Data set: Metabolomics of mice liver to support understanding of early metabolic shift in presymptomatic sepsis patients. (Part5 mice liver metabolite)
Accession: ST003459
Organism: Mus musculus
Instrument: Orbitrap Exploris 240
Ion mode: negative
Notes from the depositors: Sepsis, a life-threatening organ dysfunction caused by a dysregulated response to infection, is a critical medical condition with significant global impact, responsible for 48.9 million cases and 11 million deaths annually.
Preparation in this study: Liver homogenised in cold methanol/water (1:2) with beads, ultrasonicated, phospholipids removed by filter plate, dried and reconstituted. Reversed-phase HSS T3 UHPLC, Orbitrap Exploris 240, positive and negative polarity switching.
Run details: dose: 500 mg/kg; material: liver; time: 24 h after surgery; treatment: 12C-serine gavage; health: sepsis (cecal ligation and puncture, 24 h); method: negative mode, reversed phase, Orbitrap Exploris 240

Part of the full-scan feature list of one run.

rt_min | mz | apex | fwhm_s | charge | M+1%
14.42 | 237.959 | 3.2e4 | 3 | - | -
14.42 | 319.890 | 3.2e4 | 3 | - | -
14.43 | 402.164 | 1.7e5 | 9 | - | -
14.43 | 450.184 | 1.2e5 | 13 | - | -
14.43 | 456.132 | 8.8e4 | 15 | - | -
14.43 | 444.106 | 7.0e4 | 15 | - | -
14.43 | 410.198 | 5.7e4 | 11 | - | -
14.43 | 384.193 | 5.6e4 | 8 | - | -
14.43 | 297.925 | 4.3e4 | 19 | - | -
14.43 | 404.161 | 3.9e4 | 6 | - | -
14.43 | 149.004 | 3.9e4 | 15 | - | -
14.43 | 538.187 | 3.4e4 | 5 | - | -
14.43 | 501.155 | 3.4e4 | 8 | - | -
14.43 | 713.463 | 3.3e4 | 3 | - | -
14.44 | 575.126 | 6.6e4 | 13 | - | -
14.44 | 633.167 | 6.5e4 | 13 | - | -
14.45 | 470.198 | 9.3e4 | 9 | - | -
14.45 | 440.156 | 5.7e4 | 14 | - | -
14.45 | 206.855 | 3.8e4 | 5 | - | -
14.45 | 426.829 | 3.6e4 | 13 | - | -
14.45 | 407.879 | 3.4e4 | 49 | - | -
14.46 | 754.740 | 4.6e4 | 77 | - | -
14.46 | 398.887 | 4.2e4 | 22 | - | -
14.46 | 419.240 | 3.8e4 | 4 | - | -
14.46 | 155.897 | 3.7e4 | 5 | - | -
14.46 | 147.939 | 3.4e4 | 26 | - | -
14.48 | 466.161 | 7.3e4 | 16 | - | -
14.48 | 187.889 | 4.7e4 | 36 | - | -
14.49 | 172.830 | 3.4e4 | 8 | - | -
14.49 | 136.906 | 3.2e4 | 9 | - | -
14.50 | 518.831 | 4.3e4 | 101 | - | -
14.50 | 172.894 | 3.9e4 | 22 | - | -
14.50 | 199.887 | 3.4e4 | 29 | - | -
14.51 | 304.915 | 5.8e4 | 27 | - | -
14.51 | 134.875 | 3.8e4 | 8 | - | -
14.51 | 228.897 | 3.7e4 | 28 | - | -
14.52 | 209.919 | 4.0e4 | 5 | - | -
14.53 | 231.871 | 3.4e4 | 7 | - | -
14.54 | 219.951 | 1.2e5 | 3 | - | -
14.54 | 135.899 | 3.7e4 | 4 | - | -
14.54 | 248.922 | 3.6e4 | 20 | - | -
14.54 | 535.807 | 3.3e4 | 7 | - | -
14.54 | 158.893 | 3.2e4 | 11 | - | -
14.55 | 550.800 | 3.5e4 | 5 | - | -
14.56 | 204.018 | 3.4e4 | 9 | - | -
14.56 | 218.868 | 3.3e4 | 7 | - | -
14.57 | 672.780 | 3.9e4 | 20 | - | -
14.57 | 222.841 | 3.5e4 | 6 | - | -
14.57 | 426.828 | 3.4e4 | 10 | - | -
14.58 | 324.847 | 3.6e4 | 8 | - | -
14.58 | 594.838 | 3.4e4 | 14 | - | -
14.60 | 219.951 | 1.2e5 | 7 | - | -
14.60 | 312.837 | 5.0e4 | 19 | - | -
14.60 | 342.854 | 4.3e4 | 36 | - | -
14.60 | 195.855 | 3.8e4 | 26 | - | -
14.60 | 235.827 | 3.7e4 | 5 | - | -
14.61 | 191.843 | 4.3e4 | 24 | - | -
14.61 | 611.718 | 4.1e4 | 9 | - | -
14.62 | 414.851 | 3.7e4 | 16 | - | -
14.62 | 143.914 | 3.2e4 | 7 | - | -
14.63 | 166.994 | 3.5e4 | 20 | - | -
14.64 | 130.984 | 3.9e4 | 7 | - | -
14.64 | 463.890 | 3.7e4 | 14 | - | -
14.64 | 96.960 | 3.4e4 | 6 | - | -
14.65 | 157.863 | 3.3e4 | 16 | - | -
14.66 | 193.839 | 3.8e4 | 30 | - | -
14.67 | 793.691 | 3.9e4 | 16 | - | -
14.67 | 318.798 | 3.4e4 | 8 | - | -
14.68 | 464.803 | 3.9e4 | 22 | - | -
14.68 | 172.830 | 3.2e4 | 5 | - | -
14.70 | 306.925 | 3.3e4 | 7 | - | -
14.71 | 302.874 | 4.4e4 | 25 | - | -
14.71 | 522.777 | 4.3e4 | 7 | - | -
14.71 | 451.808 | 4.1e4 | 16 | - | -
14.71 | 251.938 | 3.9e4 | 23 | - | -
14.71 | 147.935 | 3.6e4 | 7 | - | -
14.72 | 176.949 | 4.2e4 | 40 | - | -
14.72 | 218.952 | 4.1e4 | 26 | - | -
14.72 | 579.812 | 3.8e4 | 19 | - | -
14.72 | 466.795 | 3.7e4 | 13 | - | -
14.72 | 260.902 | 3.4e4 | 13 | - | -
14.72 | 766.695 | 3.3e4 | 4 | - | -
14.73 | 367.877 | 4.8e4 | 34 | - | -
14.73 | 679.704 | 3.8e4 | 14 | - | -
14.73 | 591.761 | 3.3e4 | 9 | - | -
14.73 | 319.890 | 3.2e4 | 7 | - | -
14.74 | 365.884 | 4.0e4 | 13 | - | -
14.74 | 350.858 | 3.9e4 | 10 | - | -
14.74 | 426.829 | 3.3e4 | 15 | - | -
14.76 | 219.951 | 1.4e5 | 8 | - | -
14.77 | 191.932 | 4.7e4 | 28 | - | -
14.77 | 206.855 | 4.4e4 | 18 | - | -
14.77 | 330.899 | 3.9e4 | 6 | - | -
14.78 | 289.895 | 3.8e4 | 25 | - | -
14.78 | 538.801 | 3.5e4 | 16 | - | -
14.79 | 462.878 | 7.0e4 | 6 | - | -
14.81 | 474.781 | 3.7e4 | 13 | - | -
14.81 | 306.908 | 3.5e4 | 5 | - | -
14.81 | 748.722 | 3.2e4 | 3 | - | -
14.82 | 624.755 | 4.0e4 | 24 | - | -
14.82 | 544.819 | 3.6e4 | 10 | - | -
14.82 | 355.849 | 3.5e4 | 5 | - | -
14.83 | 678.796 | 3.7e4 | 9 | - | -
14.84 | 384.874 | 4.4e4 | 9 | - | -
14.84 | 146.884 | 3.7e4 | 15 | - | -
14.85 | 141.936 | 3.3e4 | 5 | - | -
14.87 | 312.836 | 2.2e5 | 3 | - | -
14.87 | 338.874 | 1.9e5 | 3 | - | -
14.87 | 235.827 | 1.9e5 | 7 | - | -
14.87 | 134.895 | 1.7e5 | 3 | - | -
14.87 | 241.914 | 1.6e5 | 3 | - | -
14.87 | 498.785 | 1.0e5 | 7 | - | -
14.87 | 222.841 | 6.2e4 | 5 | - | -
14.87 | 135.895 | 5.6e4 | 5 | - | -
14.87 | 418.846 | 5.5e4 | 22 | - | -
14.87 | 197.924 | 5.3e4 | 9 | - | -
14.87 | 131.944 | 4.4e4 | 30 | - | -
14.87 | 244.884 | 4.0e4 | 20 | - | -
14.87 | 367.877 | 3.5e4 | 6 | - | -
14.87 | 321.872 | 3.4e4 | 7 | - | -
14.91 | 319.889 | 3.4e4 | 3 | - | -
14.93 | 183.856 | 2.1e5 | 3 | - | -
14.93 | 241.914 | 1.8e5 | 3 | - | -
14.93 | 102.932 | 1.6e5 | 3 | - | -
14.93 | 83.931 | 1.4e5 | 3 | - | -
14.93 | 312.836 | 1.3e5 | 4 | - | -
14.93 | 500.784 | 7.2e4 | 6 | - | -
14.93 | 474.781 | 3.9e4 | 5 | - | -
